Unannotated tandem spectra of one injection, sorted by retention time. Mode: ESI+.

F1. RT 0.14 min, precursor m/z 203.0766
#,mass,int
1,82.9988,67
2,83.0258,5
3,101.0090,100
4,102.9543,6
5,111.0032,5
6,119.0188,15
7,120.9424,6
8,143.0179,17
9,143.0376,11
10,143.0548,33
11,161.0322,15
12,161.0650,15
13,161.0967,6
14,161.9662,22
15,173.1081,7
16,185.0806,4
17,188.1316,6
18,203.0757,8

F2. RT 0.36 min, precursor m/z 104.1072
#,mass,int
1,58.0636,73
2,59.0718,9
3,59.8979,3
4,60.0803,100
5,88.0726,2

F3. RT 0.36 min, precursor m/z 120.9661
#,mass,int
1,61.0412,28
2,61.0666,15
3,61.0788,9
4,67.0061,4
5,79.9886,47
6,120.9667,100

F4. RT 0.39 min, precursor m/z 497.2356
#,mass,int
1,136.9401,23
2,218.9429,15
3,234.9169,11
4,300.9467,6
5,316.9205,23
6,332.8947,4
7,398.9256,6
8,414.9011,1
9,460.8969,1
10,497.2359,100

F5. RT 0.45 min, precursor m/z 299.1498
#,mass,int
1,69.0337,28
2,91.0559,18
3,107.0853,39
4,129.0532,22
5,130.9389,71
6,135.0802,100
7,136.0840,25
8,147.0647,25
9,165.0748,34
10,187.0022,74
11,211.1211,25
12,217.0164,30
13,225.1038,39
14,238.9244,45
15,238.9978,58
16,243.0665,26
17,271.1504,18
18,282.1413,29

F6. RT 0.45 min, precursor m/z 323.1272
#,mass,int
1,59.0613,2
2,104.9934,5
3,112.8973,4
4,114.8921,2
5,136.9398,6
6,136.9798,3
7,141.0713,2
8,166.9493,6
9,209.0617,2
10,220.1687,2
11,236.9338,2
12,237.0294,2
13,240.9123,2
14,241.0552,3
15,262.9797,25
16,263.0952,5
17,278.9886,2
18,323.1275,100

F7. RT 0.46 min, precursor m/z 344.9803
#,mass,int
1,94.9307,30
2,112.8962,32
3,136.9418,34
4,136.9780,96
5,170.0249,24
6,180.9650,38
7,201.0457,24
8,242.0077,54
9,247.1135,34
10,257.0347,53
11,258.9351,31
12,262.9791,55
13,263.0365,24
14,300.9842,52
15,301.0273,100
16,328.0420,24
17,328.0810,67
18,344.9821,86

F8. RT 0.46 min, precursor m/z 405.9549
#,mass,int
1,105.0729,2
2,121.0641,2
3,214.0495,4
4,240.0273,3
5,242.0065,3
6,258.0388,2
7,284.0204,6
8,300.0106,2
9,302.0277,13
10,308.0202,2
11,328.0059,3
12,331.0382,2
13,346.0197,100
14,361.9601,5
15,368.0049,2
16,388.1781,6
17,389.1854,8
18,405.9554,62

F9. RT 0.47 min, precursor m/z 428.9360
#,mass,int
1,136.9398,4
2,166.9489,12
3,263.0186,2
4,270.9445,6
5,279.0180,3
6,307.0045,3
7,325.0003,5
8,330.9568,8
9,331.2154,3
10,360.9529,3
11,367.8199,3
12,368.8481,4
13,368.9214,8
14,368.9995,100
15,390.9804,4
16,392.9617,15
17,392.9791,9
18,428.9401,9

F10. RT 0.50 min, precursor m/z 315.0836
#,mass,int
1,59.0630,35
2,124.0763,4
3,135.0451,4
4,174.0911,5
5,181.0843,6
6,199.1234,6
7,200.0715,4
8,215.1236,4
9,227.1210,5
10,232.9932,41
11,243.1133,11
12,254.9062,9
13,254.9701,28
14,254.9828,11
15,256.9659,10
16,273.1225,5
17,287.1346,6
18,315.0882,100

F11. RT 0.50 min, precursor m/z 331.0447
#,mass,int
1,56.9673,5
2,91.0537,3
3,112.8945,4
4,123.0841,4
5,149.0224,9
6,163.0537,5
7,181.0682,13
8,183.0411,3
9,206.0838,4
10,207.0429,11
11,225.0540,21
12,251.0353,12
13,269.0492,17
14,270.9475,59
15,287.0538,29
16,296.2289,8
17,305.0655,4
18,331.0450,100

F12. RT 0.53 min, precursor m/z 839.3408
#,mass,int
1,425.1358,56
2,453.1669,100
3,839.3392,12

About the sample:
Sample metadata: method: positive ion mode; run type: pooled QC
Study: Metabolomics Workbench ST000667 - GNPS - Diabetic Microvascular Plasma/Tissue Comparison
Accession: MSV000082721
